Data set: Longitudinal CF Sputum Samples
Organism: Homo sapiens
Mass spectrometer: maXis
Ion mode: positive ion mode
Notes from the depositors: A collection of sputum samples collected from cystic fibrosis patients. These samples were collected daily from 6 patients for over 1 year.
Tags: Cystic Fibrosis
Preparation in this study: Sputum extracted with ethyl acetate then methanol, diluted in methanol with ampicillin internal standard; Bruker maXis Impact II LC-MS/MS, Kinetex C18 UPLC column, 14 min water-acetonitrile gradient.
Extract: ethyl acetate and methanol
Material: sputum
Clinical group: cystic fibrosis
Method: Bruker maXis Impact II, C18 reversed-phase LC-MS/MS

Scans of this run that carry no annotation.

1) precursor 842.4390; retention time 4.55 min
| m/z | rel. int. |
|---|---|
| 276.1329 | 19 |
| 279.1692 | 14 |
| 389.2193 | 20 |
| 508.2991 | 10 |
| 576.3077 | 18 |
| 703.3605 | 16 |
| 703.8572 | 11 |
| 725.3636 | 10 |
| 759.8867 | 21 |
| 760.3953 | 20 |
| 760.8881 | 11 |
| 761.3734 | 10 |
| 840.4508 | 12 |
| 842.4428 | 100 |

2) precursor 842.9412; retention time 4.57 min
| m/z | rel. int. |
|---|---|
| 276.1237 | 12 |
| 277.1294 | 7 |
| 279.1667 | 11 |
| 389.2165 | 15 |
| 536.2896 | 5 |
| 663.3312 | 6 |
| 689.3664 | 8 |
| 703.8693 | 5 |
| 759.8932 | 10 |
| 760.3984 | 18 |
| 760.9034 | 9 |
| 761.3936 | 5 |
| 833.4157 | 6 |
| 842.9427 | 100 |

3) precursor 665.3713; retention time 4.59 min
| m/z | rel. int. |
|---|---|
| 173.1263 | 100 |
| 174.1308 | 15 |
| 201.1227 | 42 |
| 202.1278 | 7 |
| 217.1183 | 7 |
| 260.1943 | 8 |
| 270.1425 | 9 |
| 282.1777 | 8 |
| 288.1546 | 15 |
| 332.1621 | 7 |
| 428.2839 | 35 |
| 429.2989 | 7 |
| 591.3546 | 33 |
| 665.3655 | 8 |

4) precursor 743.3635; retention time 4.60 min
| m/z | rel. int. |
|---|---|
| 104.0516 | 10 |
| 120.0771 | 11 |
| 173.1245 | 10 |
| 246.0900 | 16 |
| 263.1384 | 13 |
| 333.1210 | 19 |
| 417.2440 | 16 |
| 462.1796 | 11 |
| 463.1697 | 16 |
| 564.3182 | 14 |
| 579.2570 | 10 |
| 677.3203 | 9 |
| 734.8598 | 17 |
| 743.3615 | 100 |

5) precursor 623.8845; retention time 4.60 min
| m/z | rel. int. |
|---|---|
| 247.1124 | 20 |
| 622.0307 | 100 |
| 622.3252 | 4 |

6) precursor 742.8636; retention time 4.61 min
| m/z | rel. int. |
|---|---|
| 104.0511 | 9 |
| 201.0669 | 7 |
| 246.0898 | 24 |
| 288.2009 | 9 |
| 315.1104 | 10 |
| 333.1208 | 20 |
| 462.1779 | 10 |
| 480.1938 | 7 |
| 564.3111 | 17 |
| 565.3141 | 7 |
| 677.3936 | 7 |
| 734.3552 | 12 |
| 734.8481 | 6 |
| 742.8611 | 100 |

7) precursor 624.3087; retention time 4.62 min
| m/z | rel. int. |
|---|---|
| 86.0944 | 6 |
| 185.1623 | 10 |
| 187.1439 | 9 |
| 213.1623 | 10 |
| 215.1353 | 4 |
| 247.1118 | 55 |
| 269.9377 | 4 |
| 406.8893 | 5 |
| 502.0315 | 5 |
| 516.2101 | 5 |
| 571.0757 | 4 |
| 573.4979 | 4 |
| 610.5791 | 5 |
| 622.0275 | 100 |

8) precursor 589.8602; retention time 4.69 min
| m/z | rel. int. |
|---|---|
| 200.1388 | 48 |
| 212.1021 | 35 |
| 228.1347 | 46 |
| 229.1165 | 36 |
| 231.1703 | 22 |
| 280.1650 | 20 |
| 341.2173 | 98 |
| 342.2049 | 30 |
| 343.2103 | 19 |
| 425.2410 | 22 |
| 441.2880 | 20 |
| 442.2654 | 100 |
| 443.2663 | 31 |
| 509.2682 | 26 |

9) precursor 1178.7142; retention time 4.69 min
| m/z | rel. int. |
|---|---|
| 298.1779 | 4 |
| 442.2599 | 6 |
| 533.3215 | 5 |
| 719.4503 | 5 |
| 720.4419 | 5 |
| 737.4626 | 12 |
| 739.4394 | 17 |
| 740.4418 | 17 |
| 741.4503 | 6 |
| 977.7184 | 6 |
| 1137.1194 | 5 |
| 1161.6448 | 7 |
| 1175.9845 | 6 |
| 1178.7186 | 100 |

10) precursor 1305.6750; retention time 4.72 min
| m/z | rel. int. |
|---|---|
| 167.0627 | 12 |
| 307.1505 | 8 |
| 309.1989 | 8 |
| 339.1391 | 9 |
| 864.4297 | 7 |
| 944.4789 | 7 |
| 955.4525 | 7 |
| 1051.5356 | 7 |
| 1075.5194 | 11 |
| 1156.5280 | 10 |
| 1223.8226 | 7 |
| 1234.9740 | 8 |
| 1240.5425 | 8 |
| 1305.6754 | 100 |

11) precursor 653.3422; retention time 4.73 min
| m/z | rel. int. |
|---|---|
| 86.0935 | 43 |
| 159.0892 | 37 |
| 166.0851 | 36 |
| 184.1046 | 35 |
| 231.1676 | 36 |
| 242.1469 | 100 |
| 359.1748 | 44 |
| 440.2907 | 34 |
| 442.2620 | 88 |
| 443.2607 | 37 |
| 472.2581 | 58 |
| 543.3285 | 48 |
| 571.3284 | 60 |
| 588.3019 | 33 |

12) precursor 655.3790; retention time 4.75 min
| m/z | rel. int. |
|---|---|
| 120.0786 | 26 |
| 212.1027 | 34 |
| 246.0886 | 56 |
| 325.1847 | 33 |
| 359.1740 | 100 |
| 360.1779 | 23 |
| 442.2635 | 99 |
| 443.2651 | 25 |
| 458.2471 | 29 |
| 472.2562 | 89 |
| 473.2609 | 19 |
| 571.3256 | 73 |
| 572.3353 | 32 |
| 622.3531 | 24 |

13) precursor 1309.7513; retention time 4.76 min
| m/z | rel. int. |
|---|---|
| 135.0028 | 8 |
| 171.0273 | 8 |
| 307.1804 | 9 |
| 526.3185 | 9 |
| 571.3266 | 20 |
| 704.4074 | 8 |
| 739.4355 | 35 |
| 740.4308 | 22 |
| 769.4241 | 8 |
| 966.3246 | 8 |
| 1142.6556 | 8 |
| 1160.5286 | 9 |
| 1292.5587 | 8 |
| 1309.7531 | 100 |

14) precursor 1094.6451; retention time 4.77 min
| m/z | rel. int. |
|---|---|
| 229.1519 | 14 |
| 230.1570 | 7 |
| 315.1646 | 8 |
| 486.2470 | 12 |
| 496.3268 | 16 |
| 599.3375 | 10 |
| 866.4985 | 19 |
| 867.4818 | 9 |
| 896.7902 | 7 |
| 915.9691 | 8 |
| 923.0462 | 8 |
| 954.2884 | 7 |
| 1000.1531 | 7 |
| 1094.6425 | 100 |

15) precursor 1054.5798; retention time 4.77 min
| m/z | rel. int. |
|---|---|
| 355.2358 | 9 |
| 419.2340 | 25 |
| 484.2686 | 10 |
| 518.2927 | 47 |
| 631.3857 | 26 |
| 661.3515 | 13 |
| 732.4282 | 12 |
| 760.4266 | 55 |
| 761.4302 | 17 |
| 824.4341 | 9 |
| 842.8591 | 9 |
| 923.4735 | 29 |
| 924.4901 | 14 |
| 1054.5831 | 100 |

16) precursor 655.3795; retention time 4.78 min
| m/z | rel. int. |
|---|---|
| 212.1032 | 38 |
| 246.0895 | 51 |
| 325.1867 | 38 |
| 359.1728 | 91 |
| 360.1784 | 21 |
| 440.2866 | 21 |
| 442.2651 | 100 |
| 443.2698 | 29 |
| 444.2640 | 20 |
| 472.2565 | 59 |
| 509.2697 | 26 |
| 543.3331 | 27 |
| 571.3274 | 73 |
| 622.3571 | 27 |

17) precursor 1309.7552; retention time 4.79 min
| m/z | rel. int. |
|---|---|
| 555.3435 | 9 |
| 739.4349 | 20 |
| 740.4243 | 20 |
| 868.4984 | 18 |
| 869.5109 | 8 |
| 905.9138 | 6 |
| 1037.5999 | 7 |
| 1160.5023 | 7 |
| 1172.7887 | 7 |
| 1175.5944 | 6 |
| 1261.5447 | 8 |
| 1306.7316 | 8 |
| 1307.7454 | 11 |
| 1309.7506 | 100 |

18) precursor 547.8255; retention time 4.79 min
| m/z | rel. int. |
|---|---|
| 86.0931 | 9 |
| 129.0983 | 8 |
| 173.1240 | 16 |
| 174.1295 | 9 |
| 229.1528 | 100 |
| 230.1597 | 15 |
| 340.1672 | 9 |
| 353.2218 | 9 |
| 373.1740 | 9 |
| 403.1929 | 9 |
| 407.0668 | 9 |
| 483.2483 | 10 |
| 496.3144 | 13 |
| 526.4744 | 11 |

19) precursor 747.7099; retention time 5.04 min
| m/z | rel. int. |
|---|---|
| 104.0518 | 28 |
| 105.0538 | 17 |
| 246.0907 | 51 |
| 247.0935 | 24 |
| 333.1243 | 28 |
| 334.1356 | 17 |
| 480.1930 | 15 |
| 586.8264 | 15 |
| 605.5436 | 24 |
| 703.3807 | 20 |
| 704.3646 | 18 |
| 741.6924 | 31 |
| 742.3745 | 22 |
| 747.7100 | 100 |

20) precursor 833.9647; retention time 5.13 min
| m/z | rel. int. |
|---|---|
| 101.0726 | 14 |
| 234.1197 | 23 |
| 322.1400 | 20 |
| 450.2368 | 91 |
| 451.2432 | 22 |
| 518.2609 | 14 |
| 519.2229 | 21 |
| 563.3235 | 30 |
| 662.3973 | 23 |
| 663.3795 | 14 |
| 666.2837 | 14 |
| 776.4659 | 15 |
| 779.3675 | 20 |
| 833.9644 | 100 |

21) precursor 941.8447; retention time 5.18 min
| m/z | rel. int. |
|---|---|
| 322.1357 | 38 |
| 371.2299 | 93 |
| 372.2312 | 65 |
| 450.2386 | 100 |
| 484.3144 | 39 |
| 728.2089 | 41 |
| 770.7800 | 40 |
| 848.1679 | 37 |
| 876.1826 | 48 |
| 876.7211 | 63 |
| 878.1848 | 44 |
| 901.8123 | 62 |
| 936.1713 | 39 |
| 939.5228 | 48 |

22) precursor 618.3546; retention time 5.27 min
| m/z | rel. int. |
|---|---|
| 185.1686 | 51 |
| 213.1568 | 49 |
| 227.1863 | 45 |
| 229.1557 | 44 |
| 231.1721 | 100 |
| 385.6839 | 54 |
| 447.2308 | 44 |
| 503.2674 | 64 |
| 503.7787 | 47 |
| 553.3212 | 70 |
| 555.0767 | 44 |
| 567.7775 | 41 |
| 578.9089 | 41 |
| 615.8511 | 41 |

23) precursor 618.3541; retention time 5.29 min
| m/z | rel. int. |
|---|---|
| 185.1695 | 25 |
| 231.1713 | 100 |
| 235.1293 | 32 |
| 237.1311 | 32 |
| 241.0809 | 30 |
| 388.1579 | 27 |
| 393.2277 | 25 |
| 405.1752 | 24 |
| 447.2224 | 27 |
| 503.2750 | 25 |
| 519.2234 | 42 |
| 552.7987 | 32 |
| 553.3028 | 34 |
| 575.9244 | 30 |

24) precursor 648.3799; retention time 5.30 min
| m/z | rel. int. |
|---|---|
| 215.1361 | 10 |
| 217.1393 | 9 |
| 229.1280 | 7 |
| 229.1551 | 100 |
| 230.1582 | 12 |
| 245.1287 | 8 |
| 315.1663 | 15 |
| 357.1756 | 8 |
| 400.2510 | 9 |
| 467.2552 | 7 |
| 485.2685 | 11 |
| 570.3577 | 10 |
| 599.3612 | 9 |
| 646.1502 | 8 |

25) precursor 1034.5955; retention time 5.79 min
| m/z | rel. int. |
|---|---|
| 157.0414 | 10 |
| 217.1173 | 100 |
| 229.1534 | 16 |
| 330.2015 | 40 |
| 331.2081 | 10 |
| 467.2697 | 11 |
| 645.5508 | 11 |
| 783.4427 | 16 |
| 840.5425 | 9 |
| 876.6787 | 10 |
| 893.1979 | 9 |
| 925.5388 | 13 |
| 962.6408 | 9 |
| 1030.8843 | 9 |

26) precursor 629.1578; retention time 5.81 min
| m/z | rel. int. |
|---|---|
| 120.0792 | 5 |
| 197.0348 | 5 |
| 230.0747 | 4 |
| 363.7637 | 4 |
| 431.1205 | 8 |
| 435.1143 | 19 |
| 436.1159 | 6 |
| 453.1224 | 100 |
| 453.2458 | 4 |
| 454.1277 | 21 |
| 455.1349 | 4 |
| 531.1360 | 4 |
| 611.1397 | 7 |
| 629.1572 | 18 |

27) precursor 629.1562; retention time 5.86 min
| m/z | rel. int. |
|---|---|
| 136.0795 | 9 |
| 185.0445 | 8 |
| 197.0429 | 18 |
| 234.1077 | 12 |
| 255.1107 | 13 |
| 411.0027 | 10 |
| 435.1117 | 57 |
| 453.1261 | 93 |
| 454.1315 | 27 |
| 455.2472 | 9 |
| 567.2396 | 8 |
| 611.1412 | 36 |
| 612.1406 | 24 |
| 629.1539 | 100 |

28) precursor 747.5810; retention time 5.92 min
| m/z | rel. int. |
|---|---|
| 112.1140 | 10 |
| 123.0840 | 10 |
| 184.0720 | 100 |
| 184.0993 | 12 |
| 203.1055 | 10 |
| 346.7003 | 11 |
| 361.2693 | 20 |
| 364.1422 | 11 |
| 422.2397 | 13 |
| 510.1587 | 11 |
| 603.5358 | 16 |
| 605.5492 | 56 |
| 606.5481 | 29 |
| 607.5576 | 12 |

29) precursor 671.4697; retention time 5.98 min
| m/z | rel. int. |
|---|---|
| 129.1003 | 81 |
| 186.1226 | 100 |
| 243.1412 | 16 |
| 264.2641 | 16 |
| 338.2147 | 11 |
| 347.2248 | 10 |
| 453.3411 | 28 |
| 454.3419 | 10 |
| 548.4314 | 12 |
| 549.4131 | 12 |
| 566.4247 | 35 |
| 567.4221 | 23 |
| 653.4459 | 12 |
| 671.4717 | 91 |

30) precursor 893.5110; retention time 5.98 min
| m/z | rel. int. |
|---|---|
| 136.0712 | 5 |
| 200.1367 | 6 |
| 229.1518 | 100 |
| 230.1578 | 13 |
| 470.2549 | 6 |
| 578.8059 | 6 |
| 640.3614 | 14 |
| 792.4295 | 8 |
| 811.4841 | 6 |
| 849.4833 | 6 |
| 849.9647 | 11 |
| 868.4918 | 10 |
| 869.5183 | 6 |
| 893.5021 | 8 |

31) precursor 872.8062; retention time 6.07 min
| m/z | rel. int. |
|---|---|
| 101.0670 | 37 |
| 189.0713 | 26 |
| 215.1334 | 45 |
| 306.1451 | 49 |
| 343.1978 | 100 |
| 454.1724 | 43 |
| 455.1727 | 31 |
| 462.2421 | 43 |
| 462.3426 | 50 |
| 722.3918 | 27 |
| 790.1055 | 35 |
| 793.4457 | 48 |
| 833.7869 | 32 |
| 872.7968 | 41 |

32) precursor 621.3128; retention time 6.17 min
| m/z | rel. int. |
|---|---|
| 91.0496 | 8 |
| 136.0718 | 32 |
| 148.0773 | 8 |
| 169.0771 | 7 |
| 209.0032 | 7 |
| 241.1902 | 6 |
| 249.1592 | 7 |
| 269.2257 | 7 |
| 283.0216 | 19 |
| 361.2737 | 100 |
| 362.2734 | 13 |
| 363.2750 | 7 |
| 484.7497 | 6 |
| 554.3062 | 7 |

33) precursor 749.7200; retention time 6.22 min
| m/z | rel. int. |
|---|---|
| 136.0727 | 55 |
| 184.0715 | 71 |
| 249.1573 | 73 |
| 277.1520 | 48 |
| 361.2733 | 100 |
| 387.2946 | 23 |
| 518.2972 | 15 |
| 605.5472 | 99 |
| 606.5588 | 49 |
| 607.5569 | 23 |
| 611.5491 | 15 |
| 744.3845 | 20 |
| 746.6052 | 43 |
| 747.6053 | 34 |

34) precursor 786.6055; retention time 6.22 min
| m/z | rel. int. |
|---|---|
| 184.0722 | 85 |
| 207.9959 | 6 |
| 265.2480 | 6 |
| 267.2699 | 8 |
| 337.2882 | 6 |
| 339.2848 | 15 |
| 341.2975 | 10 |
| 352.2836 | 5 |
| 357.1987 | 5 |
| 577.5204 | 5 |
| 603.5367 | 21 |
| 604.5268 | 9 |
| 605.5478 | 100 |
| 786.5954 | 7 |

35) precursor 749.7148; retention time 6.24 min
| m/z | rel. int. |
|---|---|
| 136.0720 | 24 |
| 184.0715 | 76 |
| 249.1602 | 50 |
| 277.1546 | 100 |
| 361.2711 | 87 |
| 387.3004 | 22 |
| 390.2733 | 20 |
| 605.5471 | 73 |
| 606.5463 | 55 |
| 607.5526 | 20 |
| 609.5254 | 20 |
| 746.6058 | 34 |
| 747.6147 | 37 |
| 749.7148 | 20 |

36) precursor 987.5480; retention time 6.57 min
| m/z | rel. int. |
|---|---|
| 212.0995 | 10 |
| 313.2712 | 17 |
| 340.2874 | 14 |
| 358.1674 | 100 |
| 359.1753 | 29 |
| 415.2621 | 7 |
| 471.2524 | 16 |
| 480.3137 | 9 |
| 530.3243 | 10 |
| 554.3236 | 7 |
| 621.6094 | 8 |
| 827.8340 | 9 |
| 985.1683 | 8 |
| 985.5476 | 7 |

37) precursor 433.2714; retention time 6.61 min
| m/z | rel. int. |
|---|---|
| 116.0503 | 13 |
| 133.0628 | 16 |
| 162.0208 | 19 |
| 174.9567 | 9 |
| 226.2515 | 27 |
| 238.2481 | 18 |
| 241.1997 | 10 |
| 242.1998 | 15 |
| 250.2520 | 10 |
| 267.2081 | 12 |
| 284.2439 | 100 |
| 285.2486 | 16 |
| 286.2416 | 15 |
| 387.2763 | 22 |

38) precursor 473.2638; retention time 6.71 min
| m/z | rel. int. |
|---|---|
| 145.9963 | 6 |
| 179.9594 | 6 |
| 245.0686 | 5 |
| 313.2736 | 24 |
| 314.2726 | 5 |
| 335.2549 | 6 |
| 339.1389 | 5 |
| 353.2711 | 12 |
| 415.2179 | 13 |
| 433.2323 | 100 |
| 434.2441 | 7 |
| 467.2035 | 6 |
| 468.2444 | 6 |

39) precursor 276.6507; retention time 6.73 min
| m/z | rel. int. |
|---|---|
| 104.1064 | 46 |
| 136.9283 | 15 |
| 162.9468 | 30 |
| 165.0494 | 15 |
| 172.9497 | 48 |
| 182.9881 | 17 |
| 184.0740 | 100 |
| 185.0779 | 23 |
| 190.9664 | 20 |
| 216.9781 | 36 |
| 224.1205 | 17 |
| 228.9736 | 33 |
| 240.0286 | 23 |
| 260.0669 | 15 |

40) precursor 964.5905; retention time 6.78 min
| m/z | rel. int. |
|---|---|
| 184.0718 | 6 |
| 313.2729 | 13 |
| 339.2878 | 100 |
| 340.2902 | 25 |
| 449.2595 | 5 |
| 462.3010 | 4 |
| 480.3077 | 44 |
| 481.3062 | 9 |
| 522.3504 | 8 |
| 544.3367 | 4 |

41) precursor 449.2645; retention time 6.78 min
| m/z | rel. int. |
|---|---|
| 103.0527 | 15 |
| 131.0475 | 100 |
| 194.0567 | 16 |
| 197.0412 | 91 |
| 229.0953 | 37 |
| 230.0774 | 38 |
| 239.0777 | 14 |
| 255.0715 | 20 |
| 255.1141 | 19 |
| 313.1298 | 17 |
| 413.1098 | 27 |
| 425.1306 | 15 |
| 431.1205 | 53 |
| 435.1135 | 69 |

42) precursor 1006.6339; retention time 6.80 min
| m/z | rel. int. |
|---|---|
| 104.1022 | 6 |
| 184.0722 | 38 |
| 185.0765 | 5 |
| 339.2858 | 9 |
| 504.3396 | 5 |
| 506.2983 | 6 |
| 522.3542 | 100 |
| 523.2326 | 4 |
| 523.3603 | 21 |
| 524.2893 | 8 |
| 524.3549 | 7 |
| 544.3367 | 5 |
| 843.3610 | 4 |

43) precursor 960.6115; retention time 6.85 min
| m/z | rel. int. |
|---|---|
| 339.2880 | 35 |
| 340.2914 | 9 |
| 462.2943 | 18 |
| 463.3009 | 7 |
| 480.3079 | 100 |
| 481.3101 | 24 |
| 482.3596 | 28 |
| 483.3629 | 9 |

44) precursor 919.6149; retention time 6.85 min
| m/z | rel. int. |
|---|---|
| 339.2876 | 24 |
| 340.2920 | 8 |
| 397.2693 | 12 |
| 438.2947 | 34 |
| 439.3009 | 10 |
| 440.3130 | 16 |
| 441.3148 | 6 |
| 462.2935 | 21 |
| 463.2992 | 8 |
| 480.3073 | 100 |
| 481.3140 | 26 |
| 482.3592 | 35 |
| 483.3607 | 7 |
| 522.3652 | 7 |

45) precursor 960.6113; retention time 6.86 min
| m/z | rel. int. |
|---|---|
| 104.1048 | 4 |
| 184.0727 | 5 |
| 339.2866 | 29 |
| 340.2906 | 9 |
| 438.2963 | 4 |
| 462.2944 | 24 |
| 463.2999 | 6 |
| 480.3068 | 100 |
| 481.3075 | 29 |
| 482.3596 | 40 |
| 483.3611 | 11 |
| 522.3528 | 66 |
| 523.3587 | 23 |

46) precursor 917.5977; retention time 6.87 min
| m/z | rel. int. |
|---|---|
| 339.2880 | 43 |
| 340.2916 | 7 |
| 419.2512 | 6 |
| 420.2870 | 4 |
| 438.2966 | 48 |
| 439.2991 | 10 |
| 462.2964 | 24 |
| 463.2988 | 6 |
| 480.3067 | 100 |
| 481.3106 | 21 |
| 482.3177 | 4 |
| 482.3582 | 25 |
| 483.3612 | 5 |

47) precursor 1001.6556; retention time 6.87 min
| m/z | rel. int. |
|---|---|
| 482.3586 | 15 |
| 522.3538 | 100 |
| 523.3572 | 26 |

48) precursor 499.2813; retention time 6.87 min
| m/z | rel. int. |
|---|---|
| 104.1058 | 28 |
| 184.0699 | 57 |
| 266.2933 | 15 |
| 313.2727 | 15 |
| 339.2875 | 19 |
| 361.2775 | 10 |
| 433.1942 | 18 |
| 451.2065 | 14 |
| 459.2481 | 100 |
| 475.2116 | 26 |
| 477.7708 | 10 |
| 478.2780 | 14 |
| 496.3320 | 33 |
| 497.3403 | 15 |

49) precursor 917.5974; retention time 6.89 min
| m/z | rel. int. |
|---|---|
| 266.2791 | 6 |
| 339.2889 | 47 |
| 340.2974 | 12 |
| 419.2617 | 6 |
| 438.2959 | 63 |
| 439.2960 | 13 |
| 462.2961 | 16 |
| 480.3068 | 100 |
| 480.3363 | 89 |
| 481.3061 | 24 |
| 481.3411 | 22 |
| 482.3547 | 39 |
| 483.3602 | 6 |
| 544.3447 | 7 |

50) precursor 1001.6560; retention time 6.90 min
| m/z | rel. int. |
|---|---|
| 184.0715 | 6 |
| 480.3437 | 30 |
| 481.3460 | 11 |
| 482.3567 | 18 |
| 483.3671 | 6 |
| 522.3526 | 100 |
| 523.3572 | 35 |
| 544.3352 | 6 |

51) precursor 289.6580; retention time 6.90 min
| m/z | rel. int. |
|---|---|
| 104.1043 | 55 |
| 112.9868 | 17 |
| 149.0097 | 21 |
| 162.9530 | 20 |
| 184.0721 | 100 |
| 190.9607 | 16 |
| 198.9642 | 38 |
| 214.9413 | 25 |
| 216.9774 | 38 |
| 226.9374 | 16 |
| 237.9917 | 22 |
| 240.0996 | 22 |
| 255.9959 | 18 |
| 258.0399 | 18 |

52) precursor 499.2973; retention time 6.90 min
| m/z | rel. int. |
|---|---|
| 104.1053 | 69 |
| 184.0709 | 100 |
| 266.2839 | 44 |
| 313.2722 | 28 |
| 357.6505 | 33 |
| 420.2172 | 18 |
| 433.2002 | 20 |
| 443.2601 | 45 |
| 451.2202 | 50 |
| 459.2455 | 50 |
| 468.7658 | 21 |
| 475.2182 | 20 |
| 477.7727 | 20 |
| 496.3381 | 19 |

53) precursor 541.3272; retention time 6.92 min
| m/z | rel. int. |
|---|---|
| 104.1044 | 29 |
| 146.9771 | 5 |
| 184.0698 | 5 |
| 339.2873 | 6 |
| 485.2627 | 100 |
| 486.2666 | 11 |
| 504.3416 | 5 |
| 541.3351 | 9 |

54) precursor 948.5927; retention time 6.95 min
| m/z | rel. int. |
|---|---|
| 95.0760 | 9 |
| 266.2819 | 15 |
| 279.2621 | 8 |
| 339.2863 | 14 |
| 420.2815 | 10 |
| 438.2971 | 100 |
| 439.2994 | 24 |
| 440.3087 | 17 |
| 466.3337 | 10 |
| 471.6775 | 9 |
| 480.3010 | 9 |
| 510.3615 | 9 |
| 555.2599 | 10 |
| 881.0140 | 8 |

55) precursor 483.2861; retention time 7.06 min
| m/z | rel. int. |
|---|---|
| 176.9913 | 4 |
| 240.0977 | 8 |
| 292.2985 | 12 |
| 310.3062 | 6 |
| 314.2790 | 5 |
| 339.2886 | 10 |
| 340.2910 | 13 |
| 363.2854 | 7 |
| 425.2414 | 8 |
| 441.2153 | 7 |
| 443.2540 | 100 |
| 459.2169 | 19 |
| 460.2222 | 9 |
| 477.2231 | 5 |

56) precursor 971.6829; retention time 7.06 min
| m/z | rel. int. |
|---|---|
| 104.1055 | 10 |
| 446.2996 | 6 |
| 464.3105 | 42 |
| 465.3120 | 11 |
| 488.3159 | 7 |
| 506.3264 | 32 |
| 506.3607 | 58 |
| 507.3613 | 20 |
| 508.2714 | 25 |
| 508.3746 | 100 |
| 509.3764 | 42 |
| 510.3576 | 55 |
| 511.3560 | 15 |
| 628.6030 | 5 |

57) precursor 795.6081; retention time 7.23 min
| m/z | rel. int. |
|---|---|
| 184.0713 | 100 |
| 341.3037 | 4 |
| 606.5522 | 18 |
| 607.5553 | 10 |
| 608.5587 | 5 |

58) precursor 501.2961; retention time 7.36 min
| m/z | rel. int. |
|---|---|
| 341.3026 | 15 |
| 443.2540 | 10 |
| 461.2634 | 100 |
| 462.2650 | 9 |
| 477.2253 | 7 |

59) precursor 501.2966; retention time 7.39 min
| m/z | rel. int. |
|---|---|
| 120.9617 | 5 |
| 164.0093 | 6 |
| 341.3060 | 15 |
| 361.2700 | 7 |
| 443.2378 | 8 |
| 461.2608 | 100 |
| 462.2650 | 9 |
| 477.2253 | 4 |

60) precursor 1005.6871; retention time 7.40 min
| m/z | rel. int. |
|---|---|
| 184.0721 | 5 |
| 482.3218 | 24 |
| 483.3222 | 5 |
| 524.3712 | 100 |
| 525.3757 | 28 |
| 526.3724 | 5 |
